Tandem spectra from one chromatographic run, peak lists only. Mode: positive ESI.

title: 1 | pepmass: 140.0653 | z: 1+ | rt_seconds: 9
Mass;Relative intensity
140.068;100
96.079;47
102.056;6
52.999;6
113.961;6
121.952;6
97.081;3
84.958;3
82.061;3
68.982;3
80.992;3
96.924;3
81.051;2
69.044;2
//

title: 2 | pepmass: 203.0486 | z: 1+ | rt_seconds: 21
Mass;Relative intensity
203.051;100
157.014;11
142.047;8
187.023;8
186.112;6
149.962;6
70.064;6
175.992;5
159.092;5
161.090;4
175.081;4
88.083;3
150.054;2
//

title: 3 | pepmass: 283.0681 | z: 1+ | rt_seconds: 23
Mass;Relative intensity
219.058;100
221.059;8
220.064;6
247.978;4
257.140;4
193.034;4
249.146;4
254.134;3
207.051;3
192.030;3
239.039;3
//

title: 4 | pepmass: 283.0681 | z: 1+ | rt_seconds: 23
Mass;Relative intensity
110.057;100
82.039;66
95.044;57
109.062;56
56.955;44
167.074;34
192.049;33
134.044;30
68.999;28
92.033;27
81.030;25
110.010;25
185.050;21
139.964;20
108.013;20
56.041;17
158.044;16
135.087;15
136.085;14
225.060;14
84.066;12
145.065;12
176.951;11
148.058;8
57.025;7
211.170;6
//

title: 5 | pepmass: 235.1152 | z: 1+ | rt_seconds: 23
Mass;Relative intensity
70.054;100
110.059;74
156.941;48
166.048;44
152.056;42
154.076;21
192.122;20
147.072;20
206.097;18
207.111;15
83.049;14
220.087;13
146.069;11
191.038;10
209.988;10
170.096;9
167.051;9
//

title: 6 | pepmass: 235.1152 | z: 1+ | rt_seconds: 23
Mass;Relative intensity
110.058;100
70.052;36
82.039;17
207.112;16
83.046;12
162.088;10
93.044;9
217.094;8
166.046;7
72.066;7
56.036;7
138.049;6
219.101;6
208.102;6
205.086;5
111.059;5
81.032;5
191.111;5
220.095;5
195.103;5
109.061;5
165.059;4
166.116;4
179.965;4
219.127;4
173.095;4
135.073;4
191.131;3
189.084;3
162.036;3
//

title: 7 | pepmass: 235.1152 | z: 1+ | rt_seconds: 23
Mass;Relative intensity
110.058;100
82.039;83
70.052;67
83.047;57
93.032;40
81.033;30
72.068;16
111.061;14
94.049;13
56.042;9
162.090;8
94.966;8
68.037;8
105.053;7
94.037;7
71.053;7
149.059;7
80.035;6
55.032;5
122.081;5
126.024;5
131.055;5
148.098;4
109.035;4
68.948;4
153.085;4
106.051;4
230.038;4
121.024;3
//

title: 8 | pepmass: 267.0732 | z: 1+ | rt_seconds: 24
Mass;Relative intensity
203.063;100
204.067;13
176.040;7
//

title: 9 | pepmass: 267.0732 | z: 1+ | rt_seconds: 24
Mass;Relative intensity
203.063;100
176.042;38
177.039;18
204.064;12
134.040;10
211.128;10
252.044;9
190.085;9
112.064;7
242.080;5
207.975;5
161.966;4
147.032;4
206.071;3
//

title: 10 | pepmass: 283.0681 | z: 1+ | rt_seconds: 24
Mass;Relative intensity
219.058;100
239.052;35
192.037;26
224.098;21
248.122;20
256.011;20
241.020;19
257.123;14
215.079;14
239.018;13
226.095;12
268.088;9
237.044;8
222.066;4
//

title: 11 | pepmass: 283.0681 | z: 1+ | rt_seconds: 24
Mass;Relative intensity
219.055;100
219.027;70
110.058;66
192.031;66
257.119;56
221.065;40
83.058;40
120.064;37
180.104;33
221.041;27
212.109;22
142.066;20
220.060;19
240.099;17
237.034;15
193.027;14
220.031;13
166.047;12
138.050;12
102.935;10
223.011;10
248.896;9
177.028;7
213.989;7
239.016;4
//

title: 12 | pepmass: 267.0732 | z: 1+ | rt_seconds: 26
Mass;Relative intensity
203.063;100
176.040;61
211.129;25
222.996;18
250.142;17
208.124;14
84.948;12
224.040;7
150.048;6
168.056;6
205.072;6
152.050;5
//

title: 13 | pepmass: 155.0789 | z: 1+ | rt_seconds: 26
Mass;Relative intensity
70.053;100
82.053;29
127.071;17
99.078;12
58.017;10
85.027;8
55.046;7
72.926;4
71.057;4
153.048;3
69.047;3
//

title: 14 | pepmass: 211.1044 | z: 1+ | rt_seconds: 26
Mass;Relative intensity
70.053;100
86.046;68
98.046;30
125.060;28
68.035;20
114.035;18
165.088;12
167.107;9
//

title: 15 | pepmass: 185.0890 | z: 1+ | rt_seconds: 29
Mass;Relative intensity
86.048;100
94.052;28
72.034;19
114.042;18
70.052;8
68.038;7
157.079;7
57.034;7
60.997;6
129.088;5
144.024;4
172.057;4
112.060;4
160.059;4
//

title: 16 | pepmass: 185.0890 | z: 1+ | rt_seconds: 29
Mass;Relative intensity
68.038;100
72.033;74
94.054;63
58.053;40
86.049;39
82.052;19
110.032;18
84.030;17
69.043;17
90.020;15
59.058;12
85.025;9
78.021;9
169.185;8
70.052;8
118.908;7
157.053;7
107.033;6
72.072;3
84.064;3
//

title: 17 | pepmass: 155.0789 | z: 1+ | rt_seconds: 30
Mass;Relative intensity
70.053;100
82.051;35
127.071;14
99.077;13
71.056;7
58.016;6
85.027;6
128.074;6
//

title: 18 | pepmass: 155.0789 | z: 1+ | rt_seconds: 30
Mass;Relative intensity
70.053;100
82.052;23
55.041;16
55.031;9
53.025;6
68.039;6
57.034;5
80.039;4
82.967;4
56.952;4
59.019;4
57.008;4
//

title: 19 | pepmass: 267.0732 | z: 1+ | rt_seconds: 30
Mass;Relative intensity
203.063;100
204.068;18
176.042;14
249.107;6
251.986;5
190.977;5
224.037;4
225.011;4
225.054;4
205.074;3
242.091;3
252.069;3
//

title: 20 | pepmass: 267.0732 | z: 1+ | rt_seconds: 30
Mass;Relative intensity
203.063;100
204.063;17
176.051;16
176.036;15
197.034;13
193.994;11
174.060;9
207.046;8
180.052;8
195.013;7
149.000;7
168.988;7
223.050;6
231.050;6
179.027;5
225.035;5
177.050;5
168.050;5
242.080;5
208.986;5
137.062;5
205.076;5
175.029;4
181.064;4
226.005;4
113.000;4
251.115;3
178.052;3
//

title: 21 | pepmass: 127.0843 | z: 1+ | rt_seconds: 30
Mass;Relative intensity
82.051;100
70.052;43
99.079;18
58.017;11
55.043;5
83.055;5
85.014;4
99.039;4
65.025;3
75.011;3
//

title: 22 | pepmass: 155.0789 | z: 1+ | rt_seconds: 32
Mass;Relative intensity
70.053;100
127.072;72
139.037;33
85.990;32
99.076;28
128.948;17
128.878;12
100.063;9
110.043;8
95.050;6
112.061;5
//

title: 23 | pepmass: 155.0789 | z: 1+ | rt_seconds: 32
Mass;Relative intensity
70.053;100
82.052;26
127.071;20
58.017;7
53.027;7
70.017;7
99.076;6
95.044;5
71.055;5
112.063;3
71.033;3
//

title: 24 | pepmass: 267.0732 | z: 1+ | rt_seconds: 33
Mass;Relative intensity
203.063;100
205.078;35
176.047;21
204.064;20
225.017;14
249.019;11
223.017;10
177.039;8
209.989;6
226.022;5
//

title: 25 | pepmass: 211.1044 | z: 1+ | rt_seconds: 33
Mass;Relative intensity
68.039;100
86.047;88
55.044;55
70.053;41
72.069;37
114.040;18
69.046;14
98.047;13
57.023;11
81.036;11
85.028;10
56.046;10
86.083;9
113.056;9
54.000;9
84.032;8
107.056;8
87.048;8
80.037;8
56.036;7
57.008;7
170.048;6
126.030;6
123.080;5
58.053;5
67.002;5
71.025;5
122.078;4
135.076;4
120.072;4
143.042;3
96.995;3
55.004;3
171.059;3
//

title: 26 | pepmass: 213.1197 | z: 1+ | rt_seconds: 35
Mass;Relative intensity
68.039;100
86.049;97
55.044;42
72.071;26
58.054;25
170.053;14
59.058;14
79.047;10
100.065;9
98.036;9
87.048;9
65.028;9
109.063;8
136.070;8
70.053;8
84.030;7
152.048;7
96.918;6
114.044;6
169.045;5
122.047;5
96.066;5
127.032;5
70.017;4
57.024;4
60.952;4
124.050;4
96.035;4
158.052;4
108.064;4
57.007;4
80.034;4
57.059;3
98.015;3
130.028;3
56.931;3
//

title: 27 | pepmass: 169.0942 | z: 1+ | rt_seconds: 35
Mass;Relative intensity
70.054;100
72.035;35
86.047;29
68.040;17
141.090;13
140.047;10
71.058;8
96.072;7
124.083;7
126.045;6
58.053;6
106.052;5
54.926;4
84.030;4
126.080;4
98.040;4
124.046;4
56.006;4
72.067;3
//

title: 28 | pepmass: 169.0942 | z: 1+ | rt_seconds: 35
Mass;Relative intensity
70.054;100
68.038;28
72.036;20
71.058;13
81.033;13
54.021;13
141.090;10
80.037;9
115.045;9
116.038;8
124.064;8
102.031;8
109.061;8
58.053;8
96.074;7
56.039;6
91.043;6
97.071;5
57.010;5
83.062;4
94.056;4
93.044;3
58.983;3
//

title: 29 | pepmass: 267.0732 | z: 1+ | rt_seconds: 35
Mass;Relative intensity
203.067;100
205.082;46
211.134;31
225.017;31
207.985;22
194.034;21
224.009;16
223.014;15
176.044;11
201.131;10
252.071;10
185.976;10
225.956;8
204.069;8
243.023;6
224.052;6
182.174;3
//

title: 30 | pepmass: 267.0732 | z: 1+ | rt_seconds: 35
Mass;Relative intensity
203.061;100
211.131;62
176.042;54
113.950;52
189.106;43
185.052;41
222.999;40
161.010;37
122.963;35
197.018;34
70.056;32
72.075;32
141.981;32
124.963;29
225.057;28
195.008;25
209.078;24
133.062;22
204.064;22
253.038;22
151.072;21
210.142;21
126.080;21
196.984;18
205.010;14
241.068;14
171.989;14
177.045;13
194.039;13
152.136;11
156.021;11
211.073;9
168.987;9
123.969;8
219.044;7
153.089;4
//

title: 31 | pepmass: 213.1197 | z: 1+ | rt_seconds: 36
Mass;Relative intensity
72.073;100
185.116;64
86.050;50
188.066;50
186.118;45
139.109;30
160.066;29
170.055;28
83.940;26
167.102;23
135.069;22
166.034;20
166.942;20
198.021;18
140.060;16
113.952;10
168.995;9
198.049;8
85.064;7
198.098;5
//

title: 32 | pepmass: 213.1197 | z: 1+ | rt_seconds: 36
Mass;Relative intensity
86.049;100
72.072;48
122.085;38
185.112;35
68.040;30
100.064;22
114.043;21
171.057;20
139.108;19
140.091;19
123.087;17
86.085;16
84.950;15
170.055;14
140.111;13
198.046;12
127.037;12
87.051;11
58.061;11
125.058;10
186.118;10
188.090;10
167.033;10
142.029;9
155.978;9
158.106;6
168.109;6
126.046;6
158.072;5
170.131;5
188.061;5
144.903;4
//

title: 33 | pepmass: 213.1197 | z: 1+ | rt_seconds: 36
Mass;Relative intensity
58.054;100
68.040;81
55.044;69
86.050;42
72.071;42
122.086;26
98.047;22
115.039;20
158.053;20
87.050;19
69.046;19
57.062;18
118.022;17
170.056;15
157.056;14
84.031;13
143.048;13
80.038;13
59.059;11
84.072;11
71.026;11
85.029;11
188.063;10
69.022;10
86.033;9
120.032;8
126.045;8
169.046;8
186.086;8
71.064;7
195.074;7
143.067;6
126.065;5
120.067;3
//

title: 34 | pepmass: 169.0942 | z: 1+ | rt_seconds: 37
Mass;Relative intensity
70.055;100
86.049;20
109.067;16
72.039;15
98.053;15
153.051;14
98.035;12
124.060;11
126.027;11
86.085;11
69.024;10
141.086;9
85.027;9
84.032;9
126.954;9
125.078;9
130.053;9
142.061;8
99.051;8
151.046;7
141.128;6
113.020;6
56.037;6
123.041;4
71.059;3
152.055;3
//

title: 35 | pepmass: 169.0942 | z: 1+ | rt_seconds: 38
Mass;Relative intensity
70.057;100
141.090;36
152.045;9
108.077;8
72.038;8
113.095;7
151.076;7
110.084;7
125.069;5
152.060;5
68.043;5
96.072;4
112.035;4
109.066;3
152.999;3
99.059;3
//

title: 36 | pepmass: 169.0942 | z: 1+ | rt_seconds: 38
Mass;Relative intensity
70.057;100
72.036;23
68.045;13
56.039;7
71.058;6
85.000;5
99.051;5
69.051;4
138.066;4
57.051;4
104.047;4
84.071;3
98.047;3
111.050;3
54.025;3
83.060;3
//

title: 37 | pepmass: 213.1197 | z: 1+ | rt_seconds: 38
Mass;Relative intensity
72.072;100
185.118;78
86.049;48
186.118;37
104.952;33
196.091;30
140.056;27
139.109;23
169.118;17
197.119;17
177.095;16
169.863;15
198.915;13
125.998;11
114.046;11
110.054;11
108.031;10
170.061;10
169.966;9
129.151;9
141.101;8
169.106;8
157.114;6
198.052;5
//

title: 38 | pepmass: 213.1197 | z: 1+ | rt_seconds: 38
Mass;Relative intensity
86.051;100
198.056;64
72.070;54
139.114;54
170.058;41
114.046;40
122.087;37
100.066;29
185.122;22
68.039;20
158.058;16
136.092;15
157.054;14
186.117;14
135.077;13
171.059;11
100.903;11
169.121;11
80.040;9
58.058;9
196.961;9
79.029;8
140.096;8
57.064;7
110.965;7
87.054;7
139.075;7
143.068;7
115.079;6
168.108;6
98.051;6
70.056;6
126.044;6
124.024;5
138.948;5
168.123;5
//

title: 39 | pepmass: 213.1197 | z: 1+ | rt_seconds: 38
Mass;Relative intensity
68.042;100
118.030;69
72.072;63
86.053;55
170.056;47
55.048;44
71.026;39
58.057;33
158.056;23
69.049;22
157.053;20
92.039;18
98.038;17
122.073;16
57.063;15
157.076;15
87.054;15
95.076;14
101.031;14
122.086;14
67.925;13
74.051;12
135.856;11
151.041;11
120.043;11
129.032;11
91.046;11
100.065;10
123.046;10
171.060;9
153.051;9
129.051;8
58.032;7
149.094;7
199.064;6
56.042;6
//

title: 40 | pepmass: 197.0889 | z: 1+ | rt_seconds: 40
Mass;Relative intensity
141.057;100
86.054;45
68.044;43
84.038;34
169.089;30
151.076;14
87.057;11
181.123;11
170.090;8
86.015;7
56.041;7
85.057;7
126.867;7
142.854;5
163.075;5
112.896;4
96.040;4
142.061;4
86.090;4
102.052;3
80.030;3
//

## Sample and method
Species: Antarctic bacteria
MS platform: Agilent QTOF
Sample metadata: treatment: sodium nitroprusside (SNP)
Data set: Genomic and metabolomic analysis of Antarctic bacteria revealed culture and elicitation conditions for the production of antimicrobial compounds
